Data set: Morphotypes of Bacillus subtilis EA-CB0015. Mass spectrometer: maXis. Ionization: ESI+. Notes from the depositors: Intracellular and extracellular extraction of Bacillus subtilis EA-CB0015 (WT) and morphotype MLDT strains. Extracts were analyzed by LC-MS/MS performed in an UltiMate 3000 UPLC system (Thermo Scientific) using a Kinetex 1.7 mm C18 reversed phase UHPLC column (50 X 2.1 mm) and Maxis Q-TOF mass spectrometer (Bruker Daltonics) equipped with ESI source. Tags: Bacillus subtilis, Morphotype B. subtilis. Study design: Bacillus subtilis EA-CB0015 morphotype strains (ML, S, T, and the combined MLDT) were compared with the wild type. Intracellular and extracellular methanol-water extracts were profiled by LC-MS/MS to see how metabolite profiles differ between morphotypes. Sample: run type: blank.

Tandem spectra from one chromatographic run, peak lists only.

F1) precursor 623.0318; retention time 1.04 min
269.937   520
289.941   604
329.956   483
331.954   1086
351.960   778
353.954   519
393.967   2190
413.975   1312
415.969   1356
455.986   1678
457.981   599
475.993   2273
477.987   3634
478.984   589
540.006   9743
541.008   1157
558.016   3717
623.032   10000

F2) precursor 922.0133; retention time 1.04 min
222.903   254
546.412   238
622.038   314
644.023   290
922.017   10000

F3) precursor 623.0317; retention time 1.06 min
287.947   462
289.940   533
290.929   486
331.953   1018
351.960   888
353.953   676
393.968   2573
413.976   1615
415.971   1395
455.985   1937
457.986   634
475.994   2217
477.989   3929
478.984   533
540.005   10000
541.006   1155
558.015   3210
623.031   9619

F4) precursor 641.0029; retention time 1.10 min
254.914   766
354.866   903
424.938   807
436.934   725
538.025   1053
582.030   725
602.030   10000
603.025   2737
637.978   780
641.004   1368

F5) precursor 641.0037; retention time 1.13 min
99.994   1007
191.951   1360
310.014   1149
373.898   1060
389.866   1007
437.839   972
462.778   1131
514.742   1131
518.008   1201
520.001   1219
534.385   1326
540.040   1326
540.903   1255
582.015   3198
582.997   1201
602.020   10000
637.966   1290
641.006   2438

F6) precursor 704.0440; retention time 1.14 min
214.877   602
336.953   571
363.018   632
387.056   571
390.998   683
452.883   561
538.009   571
539.999   744
546.238   561
553.930   551
582.039   632
601.938   703
602.020   2947
644.014   10000
645.011   1305
647.015   551

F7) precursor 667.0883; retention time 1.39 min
309.949   471
413.977   497
419.254   514
483.771   463
503.257   480
534.033   497
539.999   531
558.034   488
570.758   463
601.994   677
621.962   1114
622.026   10000
623.037   1936

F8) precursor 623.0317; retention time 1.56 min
287.946   467
289.941   718
331.953   1172
351.958   1027
353.955   511
393.969   2362
395.967   550
413.976   1623
415.971   1313
455.985   1973
457.982   628
475.993   2305
477.988   3980
540.005   10000
541.008   1309
558.017   3645
559.021   452
623.032   8744

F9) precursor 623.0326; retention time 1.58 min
287.946   441
289.941   748
331.951   1222
333.946   435
351.960   891
393.969   2004
395.966   489
413.975   1436
415.972   1438
455.984   2100
457.983   756
475.993   2202
477.990   4071
478.989   619
540.005   10000
541.008   1098
558.015   3461
623.032   8973

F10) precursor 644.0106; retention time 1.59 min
186.946   596
270.979   688
316.955   966
369.969   637
389.839   627
489.135   576
517.996   1398
539.996   1049
542.007   678
544.001   678
562.005   750
582.031   545
602.032   10000
603.018   1511
604.021   658
619.958   648
639.979   606
644.014   6362

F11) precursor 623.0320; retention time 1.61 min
287.946   471
289.942   693
331.951   1297
351.959   1050
353.953   637
393.969   2328
395.966   460
413.975   1421
415.972   1470
455.987   1747
457.982   558
475.993   2238
477.988   3794
478.988   462
540.006   10000
541.009   1075
558.016   2938
623.031   9042

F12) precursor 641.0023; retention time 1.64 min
373.961   516
517.138   535
523.009   507
540.015   1252
555.928   507
576.963   574
581.998   650
602.019   10000
603.007   1166
641.000   1979

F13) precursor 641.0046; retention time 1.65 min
268.129   620
306.952   478
332.937   593
376.112   522
435.997   814
453.996   487
455.985   1133
518.000   726
540.014   938
541.996   787
581.936   558
601.894   575
601.928   575
602.023   10000
603.029   2133
604.025   469
619.910   549
640.999   1266

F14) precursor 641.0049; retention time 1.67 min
125.993   408
231.054   415
290.921   466
330.989   532
348.007   612
373.965   517
412.966   408
512.726   415
539.990   743
541.991   473
582.018   1013
602.021   10000
602.891   488
603.031   2185
604.043   510
617.967   459
619.972   605
637.981   634

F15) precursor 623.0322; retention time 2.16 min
289.942   736
290.926   468
291.937   546
331.953   1041
351.959   841
353.955   499
393.968   1999
413.974   1311
415.972   1382
455.985   2171
457.982   586
475.993   2018
477.988   4087
478.985   628
540.005   10000
541.008   1265
558.016   3739
623.032   9334

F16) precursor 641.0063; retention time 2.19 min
342.242   826
346.195   598
371.969   859
391.981   587
420.935   587
518.029   641
538.010   1891
539.923   587
539.979   750
582.002   1315
602.018   10000
603.032   1740
622.037   609
637.979   717

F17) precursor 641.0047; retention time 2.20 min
135.004   510
185.949   660
207.049   493
311.931   589
348.926   466
377.100   536
393.965   765
428.889   642
456.002   545
518.008   668
539.999   510
562.015   932
582.011   915
602.027   10000
602.966   493
603.027   2805
604.035   923
637.966   1082

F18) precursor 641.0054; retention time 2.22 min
120.981   776
307.050   762
402.829   931
445.851   790
455.982   1227
477.857   762
480.002   776
517.998   1326
579.163   1129
582.014   2764
601.945   973
602.024   10000
603.028   2214
622.008   776
637.982   861

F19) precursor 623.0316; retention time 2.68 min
269.938   423
289.942   612
331.953   1255
351.958   931
353.954   424
391.974   423
393.969   2245
413.976   1751
415.971   1442
455.987   2194
457.979   585
475.992   2522
477.988   4053
478.982   477
540.005   10000
541.008   1207
558.017   3208
623.032   9339

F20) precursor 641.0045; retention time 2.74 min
257.047   428
290.976   516
331.952   452
419.964   460
477.992   621
518.002   597
540.005   661
545.895   540
582.004   758
597.015   573
602.019   10000
603.025   1992
640.999   1113

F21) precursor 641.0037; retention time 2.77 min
183.012   490
456.007   728
517.990   807
519.947   459
520.000   506
538.012   704
540.009   807
555.062   538
582.018   1614
599.123   435
602.026   10000
603.037   1891
620.115   459
624.058   498
640.997   1534

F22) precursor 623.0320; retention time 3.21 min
289.942   778
290.927   457
331.952   1131
351.958   1024
353.955   508
393.969   2461
395.965   448
413.974   1507
415.969   1056
455.987   2160
457.981   585
475.993   2275
477.989   3800
478.987   492
540.006   10000
541.007   1255
558.016   3497
623.033   8608

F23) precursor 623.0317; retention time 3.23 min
287.947   473
289.943   694
291.937   441
331.952   1272
351.958   981
353.953   551
393.968   2065
395.965   461
413.975   1517
415.972   1497
455.985   2021
457.982   572
475.991   2247
477.988   4151
540.006   10000
541.009   1158
558.017   3422
623.033   8925

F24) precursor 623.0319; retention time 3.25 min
269.934   560
289.943   778
329.956   550
331.953   1161
351.959   986
353.956   642
393.968   2284
413.975   1555
415.970   1423
455.985   1948
457.979   653
475.992   2533
477.987   3740
540.005   10000
541.007   1182
558.017   3471
559.019   498
623.031   8713

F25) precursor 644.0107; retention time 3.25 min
245.944   614
268.834   651
360.986   687
373.966   541
455.990   844
477.983   605
512.743   541
518.008   678
520.009   532
538.011   587
539.999   1008
541.030   532
563.999   596
582.028   788
602.025   10000
603.035   1155
619.965   678
644.019   4014

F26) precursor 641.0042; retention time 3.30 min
189.964   566
305.139   612
313.995   566
318.947   566
394.960   657
519.982   504
540.003   602
582.007   1268
584.027   486
593.894   513
602.023   10000
603.023   764
613.152   576
622.027   558
637.958   782
638.609   504

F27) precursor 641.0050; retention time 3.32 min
268.996   584
284.014   584
300.196   564
346.917   564
383.912   775
455.981   594
497.995   916
517.969   645
518.006   916
538.004   705
539.985   554
582.029   1964
602.023   10000
603.016   806
604.060   604
617.985   705
637.979   1148
640.998   826

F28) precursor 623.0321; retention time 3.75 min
289.941   568
290.927   451
329.955   579
331.952   1187
351.958   979
353.954   454
393.968   2168
395.964   532
413.974   1663
415.970   1499
455.986   1736
457.981   789
475.992   2364
477.987   3865
540.004   10000
541.008   1106
558.015   3579
623.030   8387

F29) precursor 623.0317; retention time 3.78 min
125.994   545
287.948   622
289.941   632
331.953   1372
351.957   792
353.954   505
373.961   492
393.968   2561
413.975   1690
415.970   1393
455.987   2056
457.982   710
475.992   2251
477.989   4131
540.006   10000
541.006   1142
558.016   3369
623.031   9231

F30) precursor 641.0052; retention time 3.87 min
243.176   503
280.979   764
300.128   461
331.009   562
362.961   486
402.872   495
427.035   554
447.448   570
455.995   671
486.000   486
519.992   654
540.035   721
582.013   1066
583.020   520
601.945   537
602.021   10000
603.038   1367
622.025   495

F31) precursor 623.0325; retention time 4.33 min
287.946   534
289.941   752
329.957   519
331.953   1489
351.957   1104
373.961   529
393.969   2402
395.965   532
413.975   1398
415.972   1418
455.987   2516
457.981   752
475.993   2490
477.989   3881
540.005   10000
541.007   1153
558.016   3405
623.032   8998

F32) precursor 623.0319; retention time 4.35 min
289.942   684
331.952   1171
351.958   1017
352.944   429
353.955   529
373.961   505
393.969   2514
413.974   1595
415.972   1395
455.987   1884
457.983   716
475.992   2516
477.988   3594
478.982   445
540.005   10000
541.008   1230
558.017   3374
623.032   8896

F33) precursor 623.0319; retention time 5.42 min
269.937   492
289.942   800
331.953   1088
351.960   960
353.954   533
373.961   511
393.969   2511
395.966   496
413.975   1664
415.971   1853
455.987   2082
457.981   705
475.994   2573
477.990   4213
540.005   10000
541.009   1374
558.015   3723
623.032   9555

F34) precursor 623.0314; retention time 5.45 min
287.947   607
289.942   795
331.952   1120
351.958   980
353.957   529
393.969   2518
395.967   500
413.977   1718
415.971   1552
455.986   2103
457.980   641
475.992   2435
477.988   3816
540.006   10000
541.011   1399
558.017   3704
559.021   546
623.034   8489

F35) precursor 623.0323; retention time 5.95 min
287.946   544
289.941   792
291.937   520
331.953   1236
351.957   1094
353.955   549
373.962   593
393.969   2800
413.976   1474
415.971   1609
455.986   2399
457.981   823
475.993   2130
477.988   3778
540.006   10000
541.006   1136
558.016   3335
623.032   8618

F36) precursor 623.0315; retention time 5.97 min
289.941   629
291.937   573
329.957   560
331.952   1233
351.959   887
353.953   580
393.968   2373
413.976   1553
415.972   1567
455.985   2030
457.982   682
475.995   2226
477.989   3518
478.985   588
540.005   10000
541.009   1092
558.016   3598
623.031   7823

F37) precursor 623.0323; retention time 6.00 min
269.934   451
289.942   817
331.951   1243
351.957   1025
353.954   469
373.962   683
393.969   2556
413.974   1156
415.970   1478
455.987   1919
457.981   671
475.991   2327
477.988   3577
478.986   644
540.005   10000
541.008   1348
558.015   3347
623.032   8911

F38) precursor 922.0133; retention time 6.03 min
152.978   442
164.068   342
245.115   336
305.145   423
457.193   373
479.081   336
499.370   373
585.793   385
790.008   609
811.995   398
922.015   10000

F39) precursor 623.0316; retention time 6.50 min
289.944   946
290.928   586
331.952   1421
349.966   506
351.958   1203
393.969   2441
395.963   626
413.978   1294
415.970   1671
455.984   2092
457.980   606
475.990   2483
477.987   3567
478.984   473
540.005   10000
541.008   1091
558.015   3616
623.031   8907

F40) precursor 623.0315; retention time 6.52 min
287.950   571
289.942   711
290.925   634
291.939   620
331.952   1401
333.950   593
351.957   1165
393.969   2443
413.974   1659
415.972   1511
455.987   1992
457.985   628
475.994   2504
477.987   4515
540.005   10000
541.007   1396
558.015   3635
623.032   8509

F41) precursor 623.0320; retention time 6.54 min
125.993   543
287.945   549
289.943   606
290.928   541
331.952   1457
351.958   966
373.959   532
393.970   2463
413.973   1479
415.971   1630
455.986   2612
457.982   1048
475.993   2419
477.989   4071
540.006   10000
541.008   1148
558.016   3488
623.032   8700

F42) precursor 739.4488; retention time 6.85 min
137.139   633
198.974   10000
200.985   633
216.983   711
221.241   672
237.135   613
239.239   652
279.199   643
287.190   652
299.259   1013
306.254   682
511.234   769
551.421   623
551.496   3047
552.515   1334
565.517   7061
566.519   2815
609.002   623

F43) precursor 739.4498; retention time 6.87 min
95.092   1088
123.122   416
125.138   423
198.974   10000
199.984   564
216.984   745
268.138   443
285.246   786
299.255   812
311.947   517
314.280   651
321.106   443
497.223   450
551.508   2203
552.503   1182
565.519   2236
566.531   1887
739.451   2869

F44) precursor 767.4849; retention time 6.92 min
99.120   627
166.089   715
198.972   10000
199.974   1059
216.981   1174
225.253   591
231.146   627
299.250   486
302.211   556
316.217   512
330.932   556
380.255   538
437.203   574
512.272   645
537.479   503
579.543   1138
708.469   521
767.478   2947

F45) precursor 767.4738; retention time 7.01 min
142.949   581
156.067   671
198.974   10000
199.984   551
214.957   662
216.981   972
217.952   751
244.939   531
251.128   531
342.307   571
365.145   531
507.291   671
522.370   822
579.521   992
579.563   662
594.553   671
621.987   671
709.442   611

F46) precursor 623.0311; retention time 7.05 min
269.936   610
287.944   528
289.942   981
331.953   1505
351.958   954
353.952   607
373.961   546
393.968   2344
413.976   1572
415.970   1350
455.988   2016
457.982   704
475.992   2358
477.987   4548
540.005   10000
541.009   1364
558.015   3305
623.032   8573

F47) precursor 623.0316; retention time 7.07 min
287.947   537
289.945   745
329.955   522
331.952   1704
333.949   523
351.961   857
353.953   634
393.969   2398
413.973   1488
415.972   1602
455.987   2374
457.983   665
475.992   2626
477.988   4339
540.005   10000
541.006   1058
558.017   3134
623.031   7445

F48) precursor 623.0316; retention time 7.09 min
245.936   530
287.946   547
289.940   793
290.927   644
291.935   564
331.950   1133
351.960   803
393.971   2544
413.976   1540
415.970   1403
455.987   2325
457.982   832
475.993   2598
477.987   3922
540.004   10000
541.007   1284
558.015   3866
623.031   8575

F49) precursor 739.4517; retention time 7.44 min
97.104   1133
109.103   2491
111.118   882
137.135   1116
165.164   679
195.004   745
198.975   10000
216.963   696
225.217   1084
299.252   1844
461.234   955
483.211   1198
551.498   6782
552.499   2096
565.520   6992
566.516   2671
567.532   1885
739.456   4004

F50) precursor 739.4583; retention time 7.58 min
95.076   743
109.106   833
113.098   586
198.975   5532
216.982   555
253.253   856
273.011   743
299.261   1179
313.268   714
327.291   781
341.307   1216
483.205   555
489.303   563
551.504   3521
552.494   833
565.515   10000
566.521   2905
739.449   4858

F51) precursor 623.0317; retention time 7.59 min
287.946   532
289.941   659
331.953   1530
351.958   952
353.954   608
373.960   514
393.968   2649
395.967   739
413.974   1592
415.972   1419
455.985   2365
457.983   856
475.992   2645
477.987   4632
540.005   10000
541.006   1441
558.016   3429
623.031   8498

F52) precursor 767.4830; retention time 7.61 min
109.105   421
198.939   584
198.974   10000
199.977   599
200.974   463
216.982   527
355.034   435
367.176   492
497.237   478
523.482   506
538.297   421
551.450   478
579.523   620
580.534   421
594.535   563
708.451   634
709.455   421
767.480   2695

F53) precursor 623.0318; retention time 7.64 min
289.943   1020
331.953   1808
351.958   1200
353.954   696
373.963   627
393.968   3035
395.966   578
413.974   1722
415.972   1495
455.988   2352
457.983   718
475.993   2737
477.987   4642
478.981   569
540.006   10000
541.010   1251
558.015   3761
623.031   7992

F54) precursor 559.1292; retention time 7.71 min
125.068   587
190.114   536
223.072   807
225.048   499
226.043   521
227.041   933
256.261   1549
284.265   514
285.012   580
287.002   1454
299.063   991
300.036   485
300.060   1175
300.284   565
301.059   1263
357.067   896
556.525   624
559.128   10000

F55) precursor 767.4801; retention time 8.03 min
95.089   544
109.104   701
123.100   590
176.991   995
198.975   10000
199.973   1226
216.977   1392
272.264   737
320.166   599
475.266   645
511.237   645
523.472   1392
551.494   922
552.508   765
579.536   2129
694.447   553
708.274   571
767.487   5522

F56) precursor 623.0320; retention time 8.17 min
289.942   661
290.926   788
331.952   1275
351.957   1173
353.956   739
393.968   2122
395.966   596
413.975   1675
415.969   1223
455.986   2348
457.981   1031
475.992   2916
477.988   3986
540.005   10000
541.010   1303
558.017   3520
559.021   604
623.032   9816

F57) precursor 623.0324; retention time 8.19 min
269.935   508
289.940   586
291.939   463
331.952   1285
351.960   912
353.955   509
393.969   2403
413.976   1602
415.973   1543
455.988   1792
457.985   610
475.992   2210
477.990   4219
478.985   664
540.006   10000
541.012   897
558.015   3670
623.032   8766

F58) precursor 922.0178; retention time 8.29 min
163.158   493
195.000   897
198.971   448
243.213   538
256.187   433
277.206   553
304.259   396
363.297   553
523.481   471
524.478   403
537.484   561
551.457   463
551.502   441
739.444   441
753.459   1570
767.484   516
781.492   845
922.014   10000

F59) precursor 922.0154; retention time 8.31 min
112.114   636
198.975   1569
216.982   729
253.247   509
328.773   585
537.484   916
545.012   492
551.491   950
677.970   475
722.472   645
753.472   1332
754.457   1060
767.484   1154
922.006   10000

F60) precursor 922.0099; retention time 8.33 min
109.035   567
124.942   501
198.977   847
216.982   575
255.117   559
284.906   559
293.166   526
490.215   518
520.112   616
537.485   912
551.498   1495
645.219   542
722.464   641
741.390   526
753.474   1241
754.454   731
754.500   518
922.013   10000

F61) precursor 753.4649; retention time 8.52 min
110.107   722
198.974   10000
216.985   1494
239.233   1093
299.268   1143
313.275   2930
523.487   792
537.486   2568
538.482   1755
551.510   1494
557.774   732
565.511   3560
566.514   1534
579.482   1304
579.529   8413
580.536   4172
581.558   883
753.468   5557

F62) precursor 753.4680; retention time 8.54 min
95.088   868
109.105   1083
123.119   1951
151.149   719
151.834   810
198.976   10000
216.983   1190
299.256   1852
313.264   1959
341.305   1174
423.182   1033
537.485   2297
538.491   1381
565.522   6040
579.530   6958
580.547   2281
581.544   992
753.470   5215

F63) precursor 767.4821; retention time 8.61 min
109.103   986
176.993   704
198.973   10000
214.946   563
216.990   497
242.877   526
299.273   519
307.193   667
313.273   697
437.199   764
537.491   830
538.479   1157
551.498   4907
552.510   1119
579.534   1409
580.529   549
593.546   1149
767.492   3765

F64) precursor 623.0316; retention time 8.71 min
204.974   582
289.942   922
291.936   768
331.952   1159
351.959   862
353.952   682
393.969   2938
395.966   551
413.977   1574
415.971   1561
455.985   2051
457.982   716
475.992   2737
477.990   4164
540.005   10000
541.009   1233
558.017   3789
623.032   9124

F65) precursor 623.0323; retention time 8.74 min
287.949   658
289.939   796
331.953   1447
351.958   1462
353.952   530
373.961   643
393.968   2753
413.974   2150
415.968   1882
455.987   1861
457.981   667
475.991   3069
477.988   4765
540.005   10000
541.003   1271
558.014   3500
559.020   520
623.032   8934

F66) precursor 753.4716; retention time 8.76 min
95.092   818
198.975   10000
216.979   1244
225.225   1017
237.115   770
239.234   1354
299.259   1292
313.281   721
327.289   653
437.195   742
537.486   4048
538.484   1492
565.482   1134
565.521   4927
579.532   6152
580.528   2316
581.543   907
753.465   4680

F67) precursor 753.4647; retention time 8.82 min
198.974   10000
211.209   861
216.987   1747
239.237   1914
267.272   1061
299.252   1659
313.272   2791
341.310   885
437.202   1085
498.234   845
537.490   4609
538.495   1555
565.515   5200
566.522   2305
567.525   869
579.539   5117
580.538   3701
753.462   6055

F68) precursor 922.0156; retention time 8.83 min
194.982   965
195.002   789
198.973   2087
216.988   1289
241.806   594
255.118   649
277.212   640
423.178   529
476.202   630
524.154   566
537.475   696
551.517   946
591.100   603
677.998   900
753.477   1707
754.456   705
768.468   891
922.018   10000

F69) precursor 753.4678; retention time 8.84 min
109.105   2510
123.119   787
198.974   10000
207.209   1004
209.086   1053
216.985   2205
225.227   847
285.243   886
299.259   1447
313.268   1201
341.317   876
537.487   5903
538.496   1909
565.524   5728
566.526   3643
579.538   6318
580.539   3455
753.458   5483

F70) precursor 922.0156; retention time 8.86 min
137.056   491
137.113   449
176.990   526
195.000   856
198.974   912
231.070   407
299.254   456
444.126   414
521.335   477
537.483   786
538.501   617
714.495   442
753.466   1796
754.458   856
755.391   442
759.523   533
790.026   561
922.014   10000

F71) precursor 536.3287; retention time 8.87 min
95.088   401
109.103   292
147.118   619
177.014   349
239.229   244
253.041   10000
254.043   1401
271.050   901
282.278   912
283.280   316
309.103   9985
310.108   1683
327.113   684
365.165   6929
366.170   1942
367.174   313
383.175   565
421.233   467

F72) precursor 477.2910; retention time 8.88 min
123.047   317
147.115   297
148.121   661
173.013   291
181.114   302
213.138   333
251.057   364
251.124   338
253.042   10000
254.045   1909
271.047   651
272.040   312
309.106   4829
309.166   328
310.107   900
363.172   317
365.170   1534
366.157   551

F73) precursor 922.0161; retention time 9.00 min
125.141   568
128.058   611
197.069   637
198.976   1592
285.010   542
394.173   551
424.193   551
498.427   559
537.483   637
551.498   921
552.502   542
565.520   1075
753.468   2703
754.474   2057
756.464   542
781.504   792
789.976   947
922.013   10000

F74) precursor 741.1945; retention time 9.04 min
149.046   1437
167.056   6162
195.003   8662
225.041   2183
239.094   3528
281.047   1284
299.060   10000
300.061   2267
301.060   1383
344.976   1703
355.066   1936
359.026   5508
361.022   1171
415.038   1707
551.502   4021
552.503   1370
565.516   1643
566.522   1173
